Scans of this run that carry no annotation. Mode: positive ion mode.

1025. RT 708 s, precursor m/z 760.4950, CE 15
89.061 = 1.000
184.073 = 0.693
184.078 = 0.802
192.058 = 0.452
490.653 = 0.541
495.715 = 0.504
499.298 = 0.452
506.862 = 0.459
532.831 = 0.496
540.828 = 0.584
568.368 = 0.629
597.383 = 0.459
643.495 = 0.489
690.927 = 0.563
708.134 = 0.600
714.441 = 0.481
722.463 = 0.563
747.263 = 0.881
750.508 = 0.467
752.809 = 0.489
753.453 = 0.463
760.492 = 0.452

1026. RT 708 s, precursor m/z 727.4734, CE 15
171.117 = 0.578
403.214 = 0.633
422.264 = 1.000
445.937 = 0.761
475.938 = 0.587
503.314 = 0.576
515.985 = 0.615
535.834 = 0.771
537.673 = 0.688
541.093 = 0.862
559.014 = 0.633
588.594 = 0.734
622.395 = 0.981
640.257 = 0.734
660.417 = 0.661
667.928 = 0.945
671.703 = 0.578
679.923 = 0.633
685.444 = 0.651
686.429 = 0.945
694.878 = 0.605
716.956 = 0.725

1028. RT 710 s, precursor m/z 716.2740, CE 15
159.139 = 0.387
257.135 = 0.351
263.161 = 0.377
421.933 = 0.393
452.074 = 0.440
493.307 = 0.466
553.365 = 0.324
577.367 = 1.000
585.612 = 0.330
596.714 = 0.382
597.390 = 0.366
601.184 = 0.372
620.389 = 0.482
624.076 = 0.324
633.891 = 0.455
651.637 = 0.413
684.432 = 0.471
699.853 = 0.351
708.823 = 0.361
713.122 = 0.361
713.299 = 0.769
716.271 = 0.649

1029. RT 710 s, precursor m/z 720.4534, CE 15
133.087 = 0.397
329.192 = 0.490
408.753 = 0.458
416.753 = 0.477
471.296 = 0.399
519.656 = 0.464
584.581 = 0.405
602.362 = 0.739
613.367 = 0.392
628.652 = 0.386
632.379 = 0.477
648.230 = 0.699
658.378 = 0.529
661.724 = 0.392
667.186 = 0.523
667.234 = 0.719
671.079 = 0.582
671.634 = 0.575
674.827 = 1.000
682.684 = 0.458
693.883 = 0.765
694.433 = 0.412

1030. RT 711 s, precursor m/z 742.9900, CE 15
136.081 = 0.395
229.160 = 0.494
366.042 = 0.488
372.239 = 0.426
447.345 = 0.414
474.302 = 0.494
480.283 = 0.401
508.001 = 0.716
606.884 = 0.735
607.874 = 0.512
621.392 = 0.562
655.100 = 0.691
664.439 = 0.482
671.911 = 0.445
682.402 = 0.457
695.818 = 0.488
706.187 = 0.475
715.714 = 0.414
716.121 = 0.463
716.443 = 1.000
725.665 = 0.401
728.677 = 0.574

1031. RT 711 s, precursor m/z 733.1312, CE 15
89.062 = 0.649
209.127 = 0.382
275.939 = 0.394
323.204 = 0.558
416.934 = 0.509
455.286 = 0.515
484.795 = 0.473
548.840 = 0.545
549.053 = 0.715
553.841 = 0.539
567.362 = 0.703
571.828 = 0.685
624.176 = 0.479
665.705 = 0.467
666.405 = 0.436
677.946 = 0.442
682.833 = 0.691
684.438 = 0.455
714.118 = 0.473
715.750 = 0.685
718.050 = 0.709
724.424 = 1.000

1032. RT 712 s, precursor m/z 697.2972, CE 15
133.086 = 0.493
430.529 = 0.794
455.939 = 0.875
462.278 = 0.603
485.283 = 0.640
487.328 = 0.504
487.456 = 0.500
507.196 = 0.493
516.521 = 0.978
526.156 = 0.919
553.028 = 0.713
560.143 = 0.765
597.510 = 0.757
605.880 = 0.507
607.380 = 0.948
620.726 = 0.507
635.741 = 0.640
638.256 = 0.588
665.429 = 0.485
675.566 = 1.000
680.907 = 0.485
682.422 = 0.669

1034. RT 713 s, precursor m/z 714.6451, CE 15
417.099 = 0.366
560.352 = 0.403
589.106 = 0.394
595.119 = 0.546
638.063 = 0.565
646.874 = 0.602
654.129 = 0.356
657.573 = 0.481
662.718 = 0.435
670.151 = 0.444
674.914 = 0.384
682.236 = 0.838
684.764 = 0.444
685.519 = 0.347
691.788 = 0.495
694.770 = 0.352
700.178 = 0.380
702.441 = 1.000
704.277 = 0.421
708.036 = 0.440
709.201 = 0.394
711.968 = 0.394

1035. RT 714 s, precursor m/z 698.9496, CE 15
101.059 = 0.556
333.710 = 0.469
382.271 = 0.457
475.083 = 0.921
482.549 = 0.421
542.689 = 0.451
625.065 = 0.665
643.053 = 0.591
653.599 = 0.451
660.318 = 0.665
661.095 = 0.500
662.412 = 0.457
663.846 = 0.823
664.579 = 0.439
683.217 = 0.537
683.913 = 0.500
687.111 = 0.500
688.442 = 0.421
690.256 = 0.451
694.038 = 0.488
696.833 = 1.000
698.942 = 0.579

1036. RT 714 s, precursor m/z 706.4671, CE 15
133.086 = 0.475
384.078 = 0.503
417.917 = 0.394
420.512 = 0.383
438.062 = 0.820
484.966 = 0.634
508.537 = 0.475
561.612 = 0.372
562.347 = 0.344
566.983 = 0.404
607.387 = 0.437
622.165 = 0.415
626.379 = 0.355
645.375 = 0.355
650.058 = 0.372
651.646 = 1.000
679.860 = 0.394
681.447 = 0.404
685.860 = 0.869
700.709 = 0.437
701.933 = 0.415
704.780 = 0.721

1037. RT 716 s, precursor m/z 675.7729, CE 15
387.894 = 0.590
425.263 = 0.738
437.774 = 0.533
439.514 = 0.647
481.306 = 0.524
481.805 = 0.623
485.299 = 0.721
523.295 = 0.467
524.975 = 0.606
539.978 = 0.623
543.000 = 0.549
565.345 = 0.500
587.375 = 0.451
602.136 = 0.517
607.349 = 0.484
621.048 = 0.475
644.167 = 0.443
648.646 = 1.000
655.679 = 0.869
664.755 = 0.484
671.413 = 0.565
671.923 = 0.680

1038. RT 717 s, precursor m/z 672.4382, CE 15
147.106 = 0.362
178.111 = 0.338
393.246 = 0.562
404.247 = 0.485
451.949 = 0.408
498.318 = 0.477
523.918 = 0.454
531.823 = 0.546
536.059 = 0.438
548.356 = 0.446
549.988 = 0.477
568.683 = 0.385
590.711 = 0.446
591.374 = 0.461
617.714 = 0.523
644.148 = 0.546
644.396 = 0.546
649.745 = 0.369
651.414 = 0.431
656.420 = 0.408
666.896 = 0.377
672.432 = 1.000

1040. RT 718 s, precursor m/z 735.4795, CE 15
281.200 = 0.577
462.032 = 1.000
522.315 = 0.467
565.073 = 0.456
631.737 = 0.478
642.380 = 0.434
652.392 = 0.566
664.798 = 0.517
673.918 = 0.434
680.889 = 0.539
693.429 = 0.452
698.561 = 0.780
705.287 = 0.577
705.745 = 0.621
710.760 = 0.505
718.772 = 0.472
726.171 = 0.615
726.443 = 0.467
728.583 = 0.434
730.951 = 0.490
731.888 = 0.439
732.465 = 0.428

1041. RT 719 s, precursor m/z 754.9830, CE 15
133.087 = 0.340
184.074 = 1.000
287.843 = 0.314
440.885 = 0.350
446.764 = 0.320
507.983 = 0.436
510.335 = 0.320
522.242 = 0.512
533.539 = 0.320
592.378 = 0.680
598.570 = 0.456
599.379 = 0.360
622.227 = 0.431
668.623 = 0.411
689.021 = 0.320
694.436 = 0.375
695.766 = 0.619
697.760 = 0.492
698.947 = 0.365
746.721 = 0.710
753.456 = 0.329
754.982 = 0.375

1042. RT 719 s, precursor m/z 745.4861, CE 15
403.235 = 0.225
412.217 = 0.221
475.290 = 0.427
549.338 = 0.407
551.348 = 0.344
552.677 = 0.407
571.851 = 0.304
586.558 = 0.237
592.608 = 0.364
598.879 = 0.344
603.132 = 0.217
650.739 = 0.265
661.579 = 0.288
676.466 = 0.217
680.100 = 0.277
694.426 = 0.269
699.189 = 0.221
703.788 = 0.257
714.250 = 0.308
719.058 = 0.253
742.807 = 0.277
745.481 = 1.000

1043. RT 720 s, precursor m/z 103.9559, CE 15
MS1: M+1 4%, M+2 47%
84.154 = 1.000

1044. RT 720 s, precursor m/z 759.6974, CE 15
184.072 = 1.000
301.859 = 0.279
384.217 = 0.283
512.332 = 0.305
518.327 = 0.288
543.635 = 0.341
587.356 = 0.288
604.413 = 0.265
613.370 = 0.292
632.889 = 0.314
638.993 = 0.279
678.767 = 0.323
685.091 = 0.314
685.940 = 0.323
686.984 = 0.925
706.285 = 0.403
706.449 = 0.434
709.112 = 0.314
729.462 = 0.296
733.458 = 0.305
733.476 = 0.524
746.882 = 0.473

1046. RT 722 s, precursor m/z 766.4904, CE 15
145.844 = 0.537
232.136 = 0.446
472.485 = 0.597
502.516 = 0.509
518.314 = 0.486
533.330 = 0.440
598.140 = 0.434
602.266 = 0.960
605.686 = 0.469
613.717 = 0.543
636.403 = 0.486
674.842 = 0.451
690.092 = 0.588
717.801 = 0.463
741.280 = 0.737
745.040 = 0.577
745.360 = 0.446
746.758 = 0.434
755.427 = 0.503
757.118 = 0.469
759.092 = 0.566
761.173 = 1.000

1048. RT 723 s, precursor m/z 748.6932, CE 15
147.103 = 0.597
184.075 = 0.504
377.908 = 0.664
391.249 = 0.807
432.777 = 0.496
519.060 = 0.563
536.917 = 0.487
549.081 = 0.958
568.003 = 0.613
592.357 = 0.824
618.043 = 0.513
628.499 = 0.882
629.981 = 0.613
695.516 = 0.513
704.286 = 0.546
709.438 = 1.000
715.716 = 0.496
720.104 = 0.529
725.125 = 0.487
731.337 = 0.462
733.022 = 0.689
744.654 = 0.706

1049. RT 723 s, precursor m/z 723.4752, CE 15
370.954 = 0.621
426.279 = 0.533
440.943 = 0.504
461.289 = 0.547
482.790 = 0.591
542.489 = 0.621
559.339 = 0.869
562.373 = 0.540
569.606 = 0.825
577.042 = 1.000
637.418 = 0.496
666.489 = 0.660
688.235 = 0.628
691.763 = 0.737
692.438 = 0.453
696.402 = 0.569
711.605 = 0.504
712.141 = 0.606
717.937 = 0.547
718.936 = 0.460
719.701 = 0.518
721.239 = 0.635

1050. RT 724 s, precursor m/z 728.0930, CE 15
288.151 = 0.307
495.296 = 0.659
505.799 = 0.285
538.322 = 0.452
565.365 = 0.341
573.852 = 0.436
577.031 = 0.425
590.371 = 0.291
598.362 = 0.352
598.618 = 0.369
603.022 = 0.291
605.568 = 1.000
617.386 = 0.385
626.381 = 0.291
642.697 = 0.503
669.419 = 0.330
692.149 = 0.335
702.168 = 0.369
704.884 = 0.397
705.359 = 0.335
708.946 = 0.369
715.650 = 0.547

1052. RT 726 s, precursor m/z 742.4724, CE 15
159.142 = 0.610
343.211 = 0.857
402.244 = 0.695
427.758 = 0.552
467.922 = 0.584
492.797 = 0.624
566.350 = 0.520
617.367 = 0.786
631.818 = 0.669
644.391 = 0.493
655.024 = 0.747
658.896 = 0.584
660.213 = 0.649
672.915 = 0.455
680.393 = 0.455
681.423 = 0.699
687.432 = 0.448
695.032 = 0.890
707.006 = 0.604
729.435 = 1.000
735.809 = 0.753
738.134 = 0.455

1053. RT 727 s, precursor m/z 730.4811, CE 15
213.107 = 0.365
333.865 = 0.414
373.217 = 0.429
384.383 = 0.369
492.804 = 0.685
521.833 = 0.409
541.334 = 0.360
563.350 = 0.360
577.353 = 0.439
598.363 = 0.369
599.120 = 0.369
601.366 = 0.374
606.370 = 0.650
631.386 = 0.355
668.586 = 0.453
676.624 = 0.468
681.268 = 0.374
690.932 = 0.424
701.606 = 1.000
706.768 = 0.453
717.443 = 0.433
728.969 = 0.453

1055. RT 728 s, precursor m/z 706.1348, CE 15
103.077 = 0.567
133.091 = 1.000
193.128 = 0.490
280.197 = 0.679
352.195 = 0.584
389.214 = 0.816
458.785 = 0.816
478.545 = 0.636
483.297 = 0.816
489.689 = 0.490
492.110 = 0.756
516.799 = 0.696
557.737 = 0.507
562.346 = 0.584
585.448 = 0.490
620.399 = 0.688
626.907 = 0.559
632.722 = 0.885
674.684 = 0.662
676.913 = 0.576
681.095 = 0.627
697.077 = 0.679

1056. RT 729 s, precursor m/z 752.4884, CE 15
65.008 = 0.289
151.084 = 0.290
159.135 = 0.444
373.892 = 0.482
398.240 = 0.401
400.256 = 0.346
446.264 = 0.401
470.288 = 0.346
509.171 = 0.476
548.331 = 0.321
569.609 = 0.556
585.367 = 1.000
605.888 = 0.334
638.886 = 0.290
648.744 = 0.784
653.421 = 0.438
656.405 = 0.803
672.416 = 0.544
695.925 = 0.340
738.480 = 0.303
744.125 = 0.568
748.073 = 0.315

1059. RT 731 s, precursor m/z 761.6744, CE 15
215.130 = 0.423
282.064 = 0.372
294.695 = 0.365
322.685 = 0.869
367.227 = 0.474
431.265 = 0.503
541.479 = 1.000
547.642 = 0.372
551.956 = 0.621
604.622 = 0.445
622.049 = 0.825
623.419 = 0.825
636.411 = 0.385
636.882 = 0.453
641.737 = 0.431
728.972 = 0.693
736.118 = 0.839
744.267 = 0.431
752.131 = 0.795
754.232 = 0.387
754.435 = 0.401
761.672 = 0.555

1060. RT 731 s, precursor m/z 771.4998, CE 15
161.116 = 0.151
184.073 = 1.000
409.842 = 0.151
439.521 = 0.166
464.048 = 0.236
495.680 = 0.138
497.804 = 0.156
518.326 = 0.158
518.993 = 0.176
570.846 = 0.171
615.880 = 0.143
622.366 = 0.153
625.002 = 0.389
628.044 = 0.156
641.730 = 0.151
646.894 = 0.183
665.759 = 0.273
697.005 = 0.211
744.463 = 0.487
747.398 = 0.276
749.132 = 0.142
757.871 = 0.201

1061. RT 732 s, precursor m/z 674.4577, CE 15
133.086 = 0.612
244.927 = 0.563
331.873 = 0.631
392.905 = 0.456
401.223 = 0.854
457.298 = 0.583
498.116 = 0.699
499.106 = 0.748
503.310 = 0.427
532.063 = 0.767
538.995 = 0.622
545.938 = 0.650
618.886 = 0.534
621.381 = 0.466
624.649 = 0.767
636.055 = 0.398
636.634 = 0.893
637.907 = 0.864
642.798 = 0.466
649.895 = 1.000
670.080 = 0.592
671.932 = 0.767

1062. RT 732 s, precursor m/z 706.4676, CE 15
177.114 = 0.851
235.185 = 0.505
362.811 = 0.495
419.242 = 1.000
435.017 = 0.617
437.277 = 0.688
454.028 = 0.673
468.222 = 0.533
505.833 = 0.785
519.314 = 0.514
520.311 = 0.505
534.323 = 0.897
549.315 = 0.832
566.678 = 0.626
580.312 = 0.598
587.723 = 0.495
598.581 = 0.523
614.575 = 0.580
618.123 = 0.505
627.223 = 0.916
665.419 = 0.841
703.011 = 0.495

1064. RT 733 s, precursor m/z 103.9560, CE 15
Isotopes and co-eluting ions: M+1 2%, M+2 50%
53.967 = 0.359
59.910 = 0.736
59.961 = 0.872
61.904 = 0.923
67.896 = 0.692
71.937 = 0.513
76.024 = 0.692
77.020 = 0.564
83.877 = 0.744
84.107 = 0.539
92.090 = 0.410
97.105 = 1.000
99.987 = 0.385
100.038 = 0.564

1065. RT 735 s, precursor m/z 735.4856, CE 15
59.050 = 0.458
179.115 = 0.758
229.161 = 0.525
410.940 = 1.000
416.243 = 0.492
506.314 = 0.542
538.327 = 0.558
548.332 = 0.617
549.319 = 0.567
608.341 = 0.658
621.117 = 0.675
625.863 = 0.508
637.412 = 0.575
644.195 = 0.958
653.115 = 0.592
678.135 = 0.517
693.446 = 0.458
696.465 = 0.475
705.429 = 0.550
715.444 = 0.525
716.944 = 0.883
720.693 = 0.508

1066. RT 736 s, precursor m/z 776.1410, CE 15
281.197 = 0.504
518.989 = 0.844
525.762 = 0.679
527.328 = 1.000
529.654 = 0.780
551.675 = 0.532
552.333 = 0.642
588.019 = 0.927
593.847 = 0.504
598.039 = 0.523
634.904 = 0.587
653.905 = 0.835
656.771 = 0.459
665.095 = 0.771
685.416 = 0.917
695.919 = 0.798
714.470 = 0.495
731.687 = 0.789
739.448 = 0.596
744.282 = 0.578
757.027 = 0.422
770.463 = 0.523

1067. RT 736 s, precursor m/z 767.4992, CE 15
89.060 = 1.000
145.125 = 0.491
177.117 = 0.509
386.986 = 0.612
446.265 = 0.448
519.312 = 0.466
533.340 = 0.423
543.431 = 0.474
555.986 = 0.483
560.899 = 0.474
580.588 = 0.526
606.375 = 0.690
638.742 = 0.621
654.402 = 1.000
659.916 = 0.534
702.448 = 0.526
702.943 = 0.457
703.449 = 0.431
727.460 = 0.440
728.492 = 0.466
751.722 = 0.742
752.864 = 0.716

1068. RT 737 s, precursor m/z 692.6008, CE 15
89.061 = 0.521
131.105 = 0.459
385.291 = 0.500
417.240 = 0.449
420.114 = 0.663
446.936 = 0.459
475.293 = 0.469
495.288 = 0.449
532.842 = 0.623
537.330 = 0.582
548.008 = 0.939
553.663 = 0.755
586.367 = 1.000
616.711 = 0.612
632.882 = 0.939
633.402 = 0.547
636.383 = 0.704
640.066 = 0.521
640.719 = 0.775
676.832 = 0.694
677.418 = 0.694
679.243 = 0.551

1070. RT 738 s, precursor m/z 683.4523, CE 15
87.044 = 0.577
121.033 = 0.742
321.329 = 0.691
362.928 = 0.629
436.841 = 0.588
459.146 = 0.629
464.535 = 0.753
489.317 = 0.815
519.689 = 0.639
543.885 = 0.588
556.945 = 0.856
577.024 = 0.722
588.369 = 0.567
626.077 = 0.722
632.043 = 0.680
646.171 = 0.609
654.272 = 0.856
658.079 = 0.804
661.623 = 0.650
661.736 = 0.609
673.427 = 0.866
675.695 = 1.000

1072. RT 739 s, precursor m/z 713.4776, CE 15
147.102 = 0.745
158.090 = 0.858
431.256 = 0.613
440.763 = 0.415
461.267 = 1.000
477.089 = 0.887
511.318 = 0.576
520.966 = 0.632
529.434 = 0.547
540.349 = 0.434
542.673 = 0.434
574.614 = 0.566
577.362 = 0.538
613.023 = 0.528
615.384 = 0.453
626.908 = 0.868
655.200 = 0.585
661.424 = 0.443
663.927 = 0.509
666.124 = 0.490
703.281 = 0.613
710.258 = 0.849

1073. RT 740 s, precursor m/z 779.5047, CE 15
89.061 = 0.922
92.001 = 0.520
179.116 = 0.860
278.221 = 0.644
295.199 = 0.403
485.964 = 0.512
510.519 = 0.457
518.656 = 0.674
529.317 = 0.426
585.762 = 0.504
590.900 = 0.411
597.481 = 0.604
652.846 = 0.434
675.763 = 0.434
686.099 = 0.504
694.774 = 0.442
704.904 = 0.574
721.479 = 0.504
724.042 = 1.000
741.905 = 0.644
749.430 = 0.674
760.456 = 0.922

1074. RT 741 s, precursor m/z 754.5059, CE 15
103.075 = 0.449
325.880 = 0.543
359.437 = 0.427
395.710 = 0.515
410.238 = 0.536
454.960 = 0.406
478.784 = 0.812
534.325 = 0.486
567.006 = 0.406
575.379 = 0.609
606.886 = 0.572
632.138 = 1.000
635.401 = 0.493
636.904 = 0.594
644.733 = 0.478
655.591 = 0.413
683.669 = 0.406
685.921 = 0.572
693.196 = 0.659
730.949 = 0.427
743.393 = 0.486
751.796 = 0.565

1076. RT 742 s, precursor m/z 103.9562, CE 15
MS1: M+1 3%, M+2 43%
64.052 = 0.583
66.094 = 1.000
79.870 = 0.444

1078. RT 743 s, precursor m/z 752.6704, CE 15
104.079 = 0.518
436.919 = 0.533
485.798 = 0.645
490.294 = 0.555
524.654 = 0.504
543.678 = 0.563
543.979 = 0.674
558.345 = 0.526
584.389 = 0.555
586.425 = 0.504
608.864 = 0.711
626.287 = 0.570
640.780 = 0.600
655.129 = 0.748
669.359 = 0.704
705.438 = 1.000
728.443 = 0.548
733.728 = 0.667
734.956 = 0.570
741.979 = 0.555
747.140 = 0.741
748.814 = 0.674

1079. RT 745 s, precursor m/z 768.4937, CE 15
133.088 = 0.960
184.075 = 0.604
243.120 = 0.871
374.208 = 0.584
395.235 = 0.485
431.767 = 0.901
461.270 = 0.653
462.271 = 0.484
479.297 = 0.703
494.304 = 0.624
559.346 = 1.000
561.322 = 0.990
572.014 = 0.564
610.357 = 0.812
655.756 = 0.802
657.894 = 0.812
661.404 = 0.921
722.224 = 0.604
724.463 = 0.832
730.968 = 0.653
744.789 = 0.752
754.145 = 0.792

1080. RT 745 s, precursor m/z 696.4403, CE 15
103.076 = 0.413
133.087 = 0.440
159.135 = 0.504
189.149 = 0.752
388.233 = 0.587
402.922 = 0.413
465.283 = 0.449
485.297 = 0.523
503.810 = 0.422
529.330 = 1.000
576.361 = 0.550
580.515 = 0.422
582.896 = 0.477
585.361 = 0.550
592.371 = 0.514
599.865 = 0.927
607.142 = 0.688
613.895 = 0.716
621.887 = 0.844
630.078 = 0.422
667.382 = 0.404
689.342 = 0.477

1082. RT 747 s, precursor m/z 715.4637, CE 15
259.154 = 0.602
366.778 = 0.703
393.269 = 0.625
409.813 = 0.508
474.807 = 0.578
514.306 = 0.555
551.824 = 0.508
571.549 = 0.617
578.707 = 0.492
588.355 = 0.594
593.044 = 0.477
593.591 = 0.461
606.370 = 0.484
623.868 = 0.516
628.877 = 0.711
637.365 = 0.523
643.213 = 0.484
663.756 = 0.633
674.599 = 1.000
680.242 = 0.852
693.845 = 0.680
705.844 = 0.500

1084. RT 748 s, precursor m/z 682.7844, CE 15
89.059 = 0.730
256.150 = 0.323
422.471 = 0.665
446.777 = 0.317
448.273 = 0.347
460.284 = 0.473
501.915 = 0.347
523.992 = 0.359
526.668 = 0.413
570.663 = 0.305
588.758 = 0.455
599.284 = 0.533
635.543 = 0.353
637.390 = 0.395
643.064 = 0.425
645.067 = 0.335
648.396 = 0.449
649.927 = 1.000
667.402 = 0.359
670.194 = 0.299
672.591 = 0.509
674.011 = 0.425

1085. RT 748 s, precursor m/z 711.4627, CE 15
64.034 = 0.310
213.114 = 0.423
329.198 = 0.315
357.218 = 0.458
366.213 = 0.310
402.272 = 0.351
441.816 = 0.423
488.309 = 0.577
497.132 = 0.322
501.120 = 0.470
521.814 = 0.327
538.851 = 0.363
543.997 = 0.452
564.833 = 0.327
570.704 = 0.298
607.145 = 1.000
607.857 = 0.339
617.714 = 0.595
651.318 = 0.327
656.411 = 0.310
658.424 = 0.333
704.762 = 0.393

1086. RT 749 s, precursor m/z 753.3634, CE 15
89.060 = 0.138
432.453 = 0.181
446.273 = 0.205
483.313 = 0.127
491.303 = 0.170
499.147 = 0.184
523.063 = 0.411
544.313 = 0.313
581.595 = 0.162
601.386 = 0.168
614.383 = 0.162
629.838 = 0.187
635.397 = 0.170
646.004 = 0.165
662.452 = 0.130
663.460 = 0.222
665.750 = 0.187
691.448 = 0.141
706.230 = 0.159
723.791 = 1.000
728.465 = 0.246
734.777 = 0.214

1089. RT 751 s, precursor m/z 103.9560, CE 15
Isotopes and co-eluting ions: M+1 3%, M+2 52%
66.253 = 1.000

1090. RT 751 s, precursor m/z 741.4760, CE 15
133.087 = 0.744
363.172 = 0.504
387.229 = 0.504
452.673 = 0.661
524.722 = 0.496
556.939 = 0.512
559.325 = 0.471
561.362 = 0.719
565.357 = 0.719
572.337 = 0.661
600.137 = 0.876
606.881 = 0.917
620.961 = 0.669
682.045 = 0.496
683.415 = 1.000
693.227 = 0.537
702.944 = 0.604
714.930 = 0.587
725.801 = 0.471
726.667 = 0.661
736.379 = 0.678
741.482 = 0.496

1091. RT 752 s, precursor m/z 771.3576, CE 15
89.059 = 0.848
184.072 = 0.813
356.353 = 0.463
424.929 = 0.496
447.275 = 0.480
450.518 = 0.715
575.216 = 0.666
606.001 = 0.520
625.380 = 0.528
645.665 = 0.862
659.409 = 1.000
659.977 = 0.666
669.088 = 0.528
711.477 = 0.463
727.242 = 0.455
729.220 = 0.455
737.427 = 0.528
744.458 = 0.683
750.963 = 0.666
763.090 = 0.626
765.008 = 0.748
768.228 = 0.626

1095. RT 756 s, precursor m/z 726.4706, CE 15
89.061 = 0.687
187.110 = 0.493
410.196 = 0.448
410.746 = 0.440
417.751 = 0.418
468.981 = 0.747
476.274 = 0.396
516.829 = 0.552
568.867 = 0.485
591.768 = 0.433
652.082 = 0.411
663.893 = 0.694
666.479 = 0.567
667.493 = 0.410
676.684 = 0.388
694.453 = 0.388
713.985 = 0.560
714.646 = 0.597
715.691 = 0.619
716.598 = 0.925
723.096 = 0.403
726.462 = 1.000

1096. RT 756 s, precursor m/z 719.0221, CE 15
184.074 = 0.468
323.879 = 0.626
365.896 = 0.417
375.217 = 0.633
401.925 = 0.633
449.016 = 0.712
468.295 = 0.561
497.273 = 0.496
511.304 = 0.655
519.109 = 0.475
534.337 = 0.403
554.058 = 1.000
555.347 = 0.568
556.848 = 0.576
584.665 = 0.554
584.856 = 0.453
586.684 = 0.446
629.133 = 0.475
641.695 = 0.547
655.655 = 0.468
673.384 = 0.425
688.159 = 0.432

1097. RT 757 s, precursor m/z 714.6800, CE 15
417.245 = 0.429
420.247 = 0.436
421.510 = 0.481
461.274 = 1.000
467.791 = 0.621
479.968 = 0.459
502.836 = 0.695
507.027 = 0.481
522.446 = 0.577
528.310 = 0.451
536.328 = 0.569
551.598 = 0.503
564.013 = 0.451
570.345 = 0.947
572.687 = 0.481
628.093 = 0.474
650.902 = 0.769
679.764 = 0.695
687.428 = 0.481
691.443 = 0.555
702.231 = 0.644
702.656 = 0.629

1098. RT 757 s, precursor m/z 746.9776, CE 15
89.061 = 0.678
271.150 = 0.605
377.214 = 0.516
479.306 = 0.524
557.032 = 0.524
561.420 = 0.879
578.345 = 0.460
599.371 = 0.540
600.101 = 0.637
603.614 = 0.621
612.904 = 0.500
643.972 = 0.855
646.649 = 0.637
647.929 = 1.000
650.645 = 0.621
661.436 = 0.758
682.235 = 0.879
685.101 = 0.621
710.984 = 0.693
723.453 = 0.782
723.755 = 0.830
735.777 = 0.645

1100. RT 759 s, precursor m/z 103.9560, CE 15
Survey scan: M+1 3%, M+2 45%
63.049 = 0.521
64.971 = 0.944
67.910 = 0.502
73.970 = 0.619
75.098 = 0.844
76.085 = 1.000
85.884 = 0.944

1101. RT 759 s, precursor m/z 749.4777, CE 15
89.060 = 0.629
121.120 = 0.461
178.110 = 0.401
389.887 = 0.329
397.892 = 0.341
425.262 = 0.383
495.309 = 0.413
505.322 = 0.389
548.995 = 0.341
597.102 = 0.365
597.693 = 1.000
609.384 = 0.419
619.210 = 0.341
622.366 = 0.395
634.385 = 0.347
640.881 = 0.335
658.159 = 0.557
667.686 = 0.569
693.438 = 1.000
703.431 = 0.497
741.161 = 0.688
742.173 = 0.653

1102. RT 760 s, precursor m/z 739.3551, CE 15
89.060 = 0.515
191.128 = 1.000
215.080 = 0.507
219.795 = 0.530
327.181 = 0.455
405.294 = 0.575
421.263 = 0.455
443.789 = 0.448
453.260 = 0.470
495.943 = 0.575
504.813 = 0.634
556.361 = 0.545
639.799 = 0.761
640.731 = 0.470
649.215 = 0.664
660.162 = 0.485
661.820 = 0.746
682.404 = 0.463
700.200 = 0.530
708.454 = 0.642
731.296 = 0.582
734.257 = 0.948

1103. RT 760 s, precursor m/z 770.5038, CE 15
102.068 = 0.556
159.137 = 0.508
184.073 = 1.000
353.782 = 0.565
354.886 = 0.800
402.252 = 0.527
524.651 = 0.848
533.008 = 0.574
567.353 = 0.565
568.675 = 0.546
577.119 = 0.923
578.536 = 0.772
583.354 = 0.471
604.616 = 0.970
627.229 = 0.527
642.404 = 0.932
653.799 = 0.461
657.928 = 0.527
689.571 = 0.499
742.458 = 0.593
758.984 = 0.631
770.511 = 0.499

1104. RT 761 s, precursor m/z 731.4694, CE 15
89.061 = 0.805
133.088 = 0.617
230.150 = 0.396
402.720 = 0.530
453.778 = 0.356
454.266 = 0.468
555.252 = 0.369
577.867 = 0.356
583.029 = 0.423
583.684 = 0.658
592.764 = 0.436
623.001 = 0.470
646.915 = 0.436
665.101 = 0.389
685.691 = 0.362
690.094 = 0.396
699.181 = 0.362
716.459 = 0.356
718.438 = 0.376
718.966 = 0.349
720.441 = 0.389
731.473 = 1.000

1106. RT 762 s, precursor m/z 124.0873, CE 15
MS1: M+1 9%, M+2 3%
54.045 = 0.167
54.998 = 0.215
60.951 = 0.346
64.068 = 0.582
65.089 = 0.406
68.962 = 0.511
70.031 = 0.294
73.034 = 0.167
81.882 = 0.191
82.088 = 0.167
83.945 = 0.572
88.923 = 0.429
92.013 = 0.250
96.854 = 0.179
96.975 = 0.548
102.976 = 0.239
111.861 = 0.394
112.880 = 0.179
112.947 = 0.513
124.087 = 0.970
124.091 = 1.000

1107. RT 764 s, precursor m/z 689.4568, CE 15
177.112 = 0.594
180.104 = 0.683
216.952 = 0.505
351.206 = 0.940
461.774 = 0.683
467.307 = 0.683
475.546 = 0.762
479.047 = 0.614
513.323 = 0.584
518.475 = 0.505
543.009 = 0.564
567.688 = 0.752
582.020 = 0.871
592.852 = 0.703
596.700 = 0.733
607.886 = 0.584
625.401 = 0.564
638.379 = 0.713
665.419 = 0.584
667.396 = 0.713
671.091 = 1.000
687.927 = 0.713

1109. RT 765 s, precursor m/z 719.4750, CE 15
89.059 = 0.743
116.083 = 0.660
133.085 = 0.541
182.813 = 0.468
407.253 = 0.660
422.257 = 0.459
483.789 = 0.550
485.991 = 0.560
533.331 = 0.560
544.094 = 0.917
559.006 = 0.541
566.691 = 1.000
575.503 = 0.459
591.369 = 0.541
626.388 = 0.513
642.894 = 0.459
661.078 = 0.798
667.395 = 0.560
680.402 = 0.468
685.433 = 0.615
693.767 = 0.578
711.922 = 0.862

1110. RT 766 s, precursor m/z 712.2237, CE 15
89.060 = 0.683
183.100 = 0.485
225.225 = 0.555
279.181 = 0.733
290.171 = 0.456
403.239 = 0.894
417.251 = 0.515
423.267 = 0.525
439.287 = 0.683
458.506 = 0.644
475.278 = 0.644
491.849 = 0.664
513.302 = 0.515
514.313 = 0.535
519.302 = 0.673
564.856 = 0.743
582.027 = 0.495
592.368 = 0.515
594.390 = 0.852
607.565 = 0.436
630.138 = 1.000
663.187 = 0.555

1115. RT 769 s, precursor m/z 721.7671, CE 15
89.059 = 0.454
133.088 = 0.439
165.098 = 0.461
251.172 = 0.376
285.172 = 0.383
311.188 = 0.390
468.289 = 0.667
513.650 = 0.809
527.428 = 0.418
541.645 = 0.468
599.507 = 0.708
601.605 = 0.730
622.383 = 0.482
623.375 = 0.468
630.379 = 0.404
651.736 = 0.652
665.406 = 0.383
711.091 = 0.560
712.957 = 0.887
716.943 = 1.000
717.131 = 0.617
717.199 = 0.433

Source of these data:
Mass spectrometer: Waters SYNAPT G2-S
